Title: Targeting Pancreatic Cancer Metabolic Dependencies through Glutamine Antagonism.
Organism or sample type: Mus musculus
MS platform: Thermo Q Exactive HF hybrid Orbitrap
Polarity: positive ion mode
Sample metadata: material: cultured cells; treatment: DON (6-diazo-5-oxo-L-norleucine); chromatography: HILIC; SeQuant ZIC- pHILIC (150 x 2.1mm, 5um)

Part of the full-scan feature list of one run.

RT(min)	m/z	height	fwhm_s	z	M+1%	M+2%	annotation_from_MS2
15.13	263.0868	7.9e5	12	1	5	-
15.13	245.0763	4.3e5	12	1	8	-
15.15	188.1153	3.7e6	16	2	13	-
15.15	375.2228	1.1e6	12	1	12	-	C16H31N4O6+
15.15	249.0712	8.4e5	11	1	6	-
15.33	213.0980	2.2e6	12	-	-	-
15.38	74.0971	1.4e6	100	1	4	-
15.46	176.9614	4.2e5	23	-	-	-
15.49	213.0980	2.3e6	35	-	-	-
15.55	142.9385	4.8e5	25	-	-	-
16.11	213.0980	1.5e6	21	-	-	-
16.15	90.0919	4.1e5	63	-	-	-
16.29	203.1501	3.1e6	24	1	7	-
16.31	235.9126	2.6e5	147	-	-	-
16.40	142.9480	5.0e5	212	-	-	-
16.55	233.9146	3.0e5	158	-	-	-
16.69	179.1283	3.1e5	24	2	12	-
16.71	213.0980	1.5e6	14	-	-	-
16.82	405.0082	3.4e5	16	1	9	-
17.09	189.1596	5.9e5	22	1	5	-
17.61	86.0970	2.7e7	37	1	7	-
17.83	116.0708	2.6e6	29	-	-	-
17.83	133.0971	2.5e6	29	1	3	-
17.83	115.0868	6.2e5	27	-	-	-
18.21	246.1809	2.2e6	22	1	8	-
18.21	164.9299	3.1e5	139	-	-	-
18.21	123.0554	2.8e5	41	1	4	-
18.26	161.1283	5.7e5	22	1	4	-
18.71	137.0709	3.2e5	23	1	4	-
18.73	213.0980	1.3e6	59	-	-	-
18.80	250.0506	1.0e6	111	1	4	3
18.96	213.0980	1.2e6	5	-	-	-
19.05	213.0979	1.4e6	6	-	-	-
19.26	358.1995	5.9e5	23	1	10	-
19.28	213.0979	1.8e6	15	-	-	-
19.28	84.0813	1.7e6	27	-	-	-
19.28	169.0946	5.4e5	25	-	-	-
19.28	191.0765	3.4e5	23	1	5	-
19.30	147.1126	7.6e6	27	1	6	-
19.30	130.0862	4.8e6	27	1	5	-
19.33	155.1268	5.5e6	27	-	-	-
19.33	137.1033	3.1e6	27	-	-	-
19.33	90.0950	1.5e6	27	-	-	-
19.35	366.2136	3.0e5	25	1	7	4
19.37	177.1088	3.4e5	24	-	-	-
20.27	175.1187	2.7e7	34	1	7	-
20.27	386.2052	3.2e5	25	-	-	-
20.29	176.1159	3.1e5	30	-	-	-
20.31	185.1269	3.3e7	34	1	0	-
20.31	213.0979	1.5e6	36	-	-	-
20.31	184.1238	1.4e6	32	-	-	-
20.31	184.1300	4.4e5	29	-	-	-
20.31	396.2135	3.4e5	26	-	-	-
20.33	207.1089	2.6e5	26	-	-	-
20.68	74.0971	1.1e6	166	-	-	-
20.91	213.0980	1.3e6	11	-	-	-
21.14	213.0980	1.2e6	8	-	-	-
21.37	213.0980	1.3e6	17	-	-	-
22.01	213.0980	1.3e6	22	-	-	-
22.19	213.0979	1.3e6	12	-	-	-
22.33	213.0979	1.4e6	6	-	-	-
22.47	213.0979	1.3e6	11	-	-	-
22.65	213.0980	1.3e6	13	-	-	-
22.79	213.0979	1.3e6	11	-	-	-
23.02	213.0979	1.3e6	7	-	-	-
23.06	234.0767	3.7e6	280	1	5	3
23.06	250.0506	1.0e6	208	-	-	-
23.45	213.0979	1.3e6	7	-	-	-
23.73	157.1698	2.8e5	115	-	-	-
23.75	213.0979	1.3e6	14	-	-	-
23.98	213.0979	1.2e6	10	-	-	-
24.18	213.0980	1.1e6	11	-	-	-
24.66	166.9747	1.2e6	47	-	-	-
24.73	212.0324	2.4e6	42	-	-	-
24.73	252.0246	3.6e5	38	-	-	-
24.76	122.0325	3.5e5	10	-	-	-
24.76	122.0539	3.1e5	15	-	-	-
24.76	128.8998	2.8e5	17	-	-	-
24.80	464.8812	9.5e5	26	-	-	-
24.80	128.9792	6.4e5	9	-	-	-
24.80	122.0343	2.9e5	8	-	-	-
24.80	605.7896	2.9e5	22	-	-	-
24.80	78.0904	2.7e5	8	-	-	-
24.80	78.1137	2.5e5	10	-	-	-
24.83	128.9262	5.7e5	13	-	-	-
24.83	698.7907	4.9e5	19	-	-	-
24.83	212.9354	4.3e5	27	-	-	-
24.86	380.8735	1.7e7	22	-	-	-
24.86	402.8812	4.4e6	22	1	4	3
24.86	424.8630	4.2e6	20	1	3	2
24.86	486.8627	1.7e6	22	1	7	4
24.86	570.8450	1.4e6	21	1	8	5
24.86	530.8265	1.2e6	19	1	7	-
24.86	592.8264	1.0e6	20	1	12	-
24.86	128.9269	8.9e5	13	-	-	-
24.86	128.9797	8.4e5	15	-	-	-
24.86	614.8085	7.8e5	19	1	6	-
24.86	632.8452	7.5e5	19	1	6	-
24.86	764.7362	6.7e5	19	-	-	-
24.86	698.7648	6.5e5	19	-	-	-
